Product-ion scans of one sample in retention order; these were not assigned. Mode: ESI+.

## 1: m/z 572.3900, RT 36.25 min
(458.2801, 11)  (514.3433, 100)

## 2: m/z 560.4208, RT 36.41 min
(137.1300, 5)  (222.1332, 6)  (255.2736, 4)
(307.3806, 5)  (308.2303, 11)  (309.2973, 6)
(357.2521, 6)  (415.4646, 7)  (417.3753, 5)
(428.4309, 4)  (429.3676, 5)  (441.3884, 14)
(442.3882, 25)  (448.4162, 9)  (460.3792, 4)
(473.3932, 100)  (475.4610, 11)  (485.5787, 5)
(486.5047, 9)  (497.4822, 7)  (498.5193, 15)
(499.6967, 9)  (500.5720, 15)  (501.4686, 15)
(502.5775, 30)  (503.3756, 14)  (504.3797, 26)
(515.3391, 13)  (516.5259, 8)  (524.5295, 6)
(525.4958, 18)  (528.4982, 6)  (541.6091, 64)
(542.5208, 89)  (543.4692, 58)  (544.4615, 6)

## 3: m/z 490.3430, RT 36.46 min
(220.2039, 9)  (329.1334, 4)  (378.4378, 7)
(389.3294, 5)  (402.2941, 9)  (403.1128, 6)
(405.4045, 5)  (406.3493, 6)  (416.3785, 7)
(427.4649, 8)  (430.4203, 16)  (431.4286, 10)
(434.4007, 13)  (444.4169, 7)  (446.4295, 6)
(447.4677, 8)  (454.5494, 6)  (455.4135, 24)
(458.4788, 5)  (462.1756, 7)  (471.7357, 16)
(472.4971, 100)  (473.4088, 71)  (481.2518, 6)

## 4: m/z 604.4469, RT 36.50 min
(132.0921, 100)  (363.3208, 5)  (386.4127, 5)
(401.3361, 4)  (459.3136, 6)  (473.4038, 10)
(492.5464, 13)  (503.5000, 7)  (516.5029, 5)
(530.6066, 5)  (541.4476, 4)  (544.4330, 16)
(545.4633, 10)  (546.5072, 9)  (547.5652, 7)
(559.6187, 4)  (569.4792, 5)  (572.6081, 7)
(585.8921, 17)  (586.6136, 64)  (587.5580, 45)
(596.5148, 4)

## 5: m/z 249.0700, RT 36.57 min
(118.1007, 27)  (132.0811, 100)  (231.1858, 23)

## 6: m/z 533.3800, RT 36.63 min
(459.4645, 5)  (473.4356, 34)  (474.3479, 100)
(475.4185, 8)  (514.5025, 5)  (515.4891, 28)
(516.5622, 5)

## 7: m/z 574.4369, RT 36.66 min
(199.2191, 5)  (227.1562, 16)  (228.0575, 9)
(255.2354, 27)  (256.2854, 8)  (283.3290, 15)
(311.3649, 7)  (462.5064, 6)  (473.3984, 48)
(474.4554, 4)  (475.5075, 4)  (489.4519, 8)
(493.4970, 5)  (497.6004, 5)  (500.4714, 5)
(511.4931, 5)  (513.6613, 6)  (514.5041, 10)
(515.4510, 32)  (516.4313, 100)  (517.5201, 26)
(518.4063, 21)  (538.4730, 5)  (539.4467, 8)
(542.5482, 8)  (555.5828, 22)  (556.5353, 60)
(557.4825, 27)  (565.2427, 6)

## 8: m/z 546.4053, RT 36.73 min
(420.2581, 8)  (473.3390, 100)  (476.3788, 6)
(489.3471, 5)  (490.3119, 22)  (511.4930, 4)
(527.5414, 12)  (528.5125, 25)  (529.4277, 45)

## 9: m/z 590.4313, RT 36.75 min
(478.5080, 5)  (505.2796, 4)  (530.5746, 9)
(531.4780, 6)  (545.2167, 5)  (555.5358, 4)
(571.9547, 12)  (572.6311, 20)  (573.4467, 100)
(574.3352, 4)

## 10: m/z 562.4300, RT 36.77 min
(329.0582, 7)  (407.2069, 4)  (467.1202, 100)
(473.4182, 6)  (474.4465, 10)  (475.4185, 11)
(477.3773, 6)  (484.2364, 6)  (489.0769, 4)
(502.6640, 11)  (503.3987, 9)  (504.4785, 7)
(506.4748, 7)  (517.5310, 5)  (518.4489, 5)
(526.4725, 11)  (527.3596, 6)  (530.5236, 4)
(543.5324, 17)  (544.4962, 60)  (545.4837, 31)

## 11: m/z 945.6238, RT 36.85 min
(305.1541, 4)  (361.1848, 28)  (417.2553, 32)
(473.3586, 100)

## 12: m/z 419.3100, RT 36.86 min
(109.1008, 5)  (123.1164, 6)  (149.0229, 26)
(305.1288, 5)  (306.1326, 18)  (307.1351, 23)
(362.1951, 34)  (363.1980, 100)  (402.3710, 4)

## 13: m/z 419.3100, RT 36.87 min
(85.0944, 10)  (127.0665, 33)  (148.9814, 6)
(166.9712, 5)  (275.1046, 35)  (293.1786, 30)
(361.3454, 5)  (362.2392, 34)  (363.2261, 100)
(401.3689, 21)  (402.4236, 5)

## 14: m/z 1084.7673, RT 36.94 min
(227.1684, 43)  (255.1520, 100)  (255.8289, 4)
(1067.8160, 17)

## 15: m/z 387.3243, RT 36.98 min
(173.0873, 8)  (201.1496, 100)  (219.1521, 10)
(331.0847, 5)  (369.3769, 16)  (370.3520, 49)

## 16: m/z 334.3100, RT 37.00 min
(97.0880, 15)  (99.0983, 10)  (101.1012, 14)
(109.0778, 15)  (110.0454, 9)  (111.0513, 10)
(115.0976, 11)  (123.0784, 22)  (124.0917, 7)
(131.0489, 7)  (139.0983, 8)  (149.0799, 11)
(157.1485, 12)  (162.2057, 7)  (165.1152, 11)
(166.2135, 10)  (167.0655, 7)  (169.1090, 12)
(171.0628, 23)  (177.1864, 7)  (180.2100, 7)
(204.1738, 18)  (206.1892, 8)  (208.2134, 15)
(222.2747, 6)  (257.2458, 5)  (264.2814, 18)
(274.2090, 12)  (278.2593, 9)  (285.0459, 10)
(298.2288, 11)  (299.1577, 25)  (302.2782, 9)
(306.2650, 7)  (316.2232, 100)  (317.1908, 45)

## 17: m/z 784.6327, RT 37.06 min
(184.0528, 44)  (208.0197, 20)  (417.3488, 11)
(473.4067, 100)  (500.2242, 4)  (540.3646, 4)
(577.5931, 24)  (599.6637, 20)  (601.6572, 7)
(624.8987, 8)  (643.7504, 22)  (661.7203, 8)
(665.5923, 4)  (686.8453, 14)  (697.5494, 32)
(700.6554, 5)  (724.5839, 10)  (725.5924, 46)
(726.6899, 22)  (732.8799, 5)  (738.2169, 5)
(740.5190, 13)  (741.6315, 6)  (748.7565, 5)
(749.4674, 7)  (766.6763, 25)  (767.6512, 27)

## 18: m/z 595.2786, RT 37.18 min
(239.2026, 29)  (322.0524, 23)  (537.5058, 4)
(576.5436, 11)  (578.1287, 100)

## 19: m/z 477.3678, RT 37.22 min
(109.0864, 4)  (123.1481, 4)  (401.4181, 4)
(403.4093, 6)  (417.2430, 6)  (419.4409, 12)
(420.3673, 12)  (421.4022, 24)  (431.5055, 8)
(441.4741, 16)  (445.4744, 4)  (458.6630, 10)
(459.4773, 100)  (460.3729, 29)

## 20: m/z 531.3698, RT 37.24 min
(211.1729, 5)  (263.2282, 5)  (292.2669, 5)
(293.2301, 5)  (301.9646, 4)  (311.2791, 5)
(347.2716, 8)  (358.3497, 6)  (363.4262, 5)
(399.2730, 5)  (401.3605, 12)  (403.3788, 12)
(418.4711, 10)  (419.4302, 9)  (431.4250, 5)
(441.4263, 6)  (447.3058, 15)  (457.3658, 5)
(458.4851, 7)  (459.3546, 25)  (471.3990, 18)
(472.4078, 5)  (473.5214, 7)  (475.3312, 95)
(487.3501, 8)  (488.3878, 5)  (489.4991, 5)
(495.4763, 9)  (512.4051, 16)  (513.4848, 100)
(514.5675, 15)

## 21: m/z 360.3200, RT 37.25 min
(305.1125, 100)  (325.2006, 6)  (342.4084, 15)
(343.2794, 14)

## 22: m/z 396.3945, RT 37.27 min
(267.3058, 5)  (282.3493, 8)  (309.3604, 5)
(310.2743, 4)  (336.3443, 7)  (337.3708, 7)
(338.3730, 15)  (350.3480, 10)  (352.3280, 5)
(354.4348, 7)  (360.4253, 10)  (364.3734, 11)
(368.4161, 16)  (378.4041, 100)  (379.3468, 20)

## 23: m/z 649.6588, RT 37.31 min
(312.3363, 40)  (338.3499, 100)  (589.6000, 6)
(593.4380, 6)  (631.5229, 11)

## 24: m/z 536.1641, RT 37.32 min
(147.0651, 5)  (149.0444, 52)  (167.0549, 14)
(221.0835, 11)  (223.0627, 10)  (239.0941, 6)
(281.0502, 68)  (299.0607, 100)  (326.9646, 7)
(341.0164, 10)  (344.9752, 21)  (359.0273, 16)
(415.0351, 47)

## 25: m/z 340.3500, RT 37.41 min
(282.2714, 8)  (303.3033, 5)  (304.3041, 36)
(305.3406, 50)  (322.3547, 63)  (323.3449, 100)

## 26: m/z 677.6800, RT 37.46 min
(338.3351, 48)  (339.3435, 100)  (340.3247, 47)
(341.0456, 4)  (659.4678, 11)

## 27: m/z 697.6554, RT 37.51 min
(184.0844, 22)  (219.1990, 5)  (269.2401, 7)
(311.3299, 8)  (339.3056, 5)  (357.3287, 5)
(359.2665, 5)  (360.2903, 10)  (413.4446, 5)
(437.5226, 6)  (493.3788, 7)  (507.3384, 6)
(510.5232, 6)  (552.6807, 7)  (565.4938, 11)
(567.5139, 17)  (577.6363, 13)  (578.5723, 6)
(580.8684, 8)  (586.6865, 5)  (599.5949, 100)
(600.5660, 25)  (621.4880, 14)  (624.6277, 5)
(634.5039, 6)  (637.4747, 34)  (638.5740, 40)
(639.5817, 19)  (641.3605, 7)  (653.4411, 14)
(661.5723, 6)  (662.5042, 20)  (667.6901, 6)
(679.6575, 67)  (680.6771, 56)  (681.4903, 12)

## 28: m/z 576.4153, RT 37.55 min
(265.3147, 4)  (305.2659, 4)  (308.3552, 6)
(309.3007, 13)  (338.3684, 4)  (403.3027, 5)
(417.2010, 5)  (447.3884, 6)  (459.6563, 6)
(464.4242, 5)  (476.3152, 9)  (487.0914, 6)
(489.4151, 15)  (491.3997, 5)  (501.4560, 10)
(513.2399, 14)  (515.4677, 9)  (516.5106, 25)
(517.3937, 15)  (518.4470, 18)  (519.3027, 5)
(520.4105, 7)  (521.4705, 10)  (530.6129, 8)
(531.3793, 5)  (532.4330, 15)  (533.4966, 19)
(539.4780, 5)  (540.6999, 19)  (541.4199, 17)
(542.3651, 5)  (544.4770, 7)  (557.5585, 38)
(558.4674, 100)  (559.3947, 59)  (560.2730, 5)

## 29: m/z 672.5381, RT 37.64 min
(363.2710, 4)  (475.4414, 43)  (500.4787, 4)
(501.5039, 7)  (560.4686, 100)  (561.1560, 6)
(612.5852, 24)  (613.5549, 5)

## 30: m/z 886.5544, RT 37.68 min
(309.3671, 12)  (464.5001, 5)  (475.7031, 5)
(485.3026, 83)  (489.3223, 5)  (509.2927, 100)
(510.9926, 15)  (535.4993, 5)  (548.4199, 6)
(549.4231, 11)  (600.5999, 5)  (623.6977, 7)
(625.7472, 11)  (626.5934, 24)  (703.6948, 22)
(719.5563, 7)  (759.6570, 16)  (766.6106, 6)
(774.1135, 5)  (783.4896, 7)  (785.4558, 6)
(799.5308, 21)  (800.7429, 19)  (801.8175, 7)
(809.5576, 10)  (810.6661, 6)  (812.7050, 8)
(826.5864, 8)  (827.6295, 35)  (828.6621, 13)
(842.6661, 11)  (843.7252, 7)  (850.5449, 19)
(851.6315, 5)  (868.6277, 50)  (869.7919, 55)

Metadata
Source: Homo sapiens
Acquired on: LTQ Orbitrap Velos
Method: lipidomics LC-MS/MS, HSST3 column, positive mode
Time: 36 h
Material: primary lung fibroblasts
Treatment: mock infection (control)
Dataset: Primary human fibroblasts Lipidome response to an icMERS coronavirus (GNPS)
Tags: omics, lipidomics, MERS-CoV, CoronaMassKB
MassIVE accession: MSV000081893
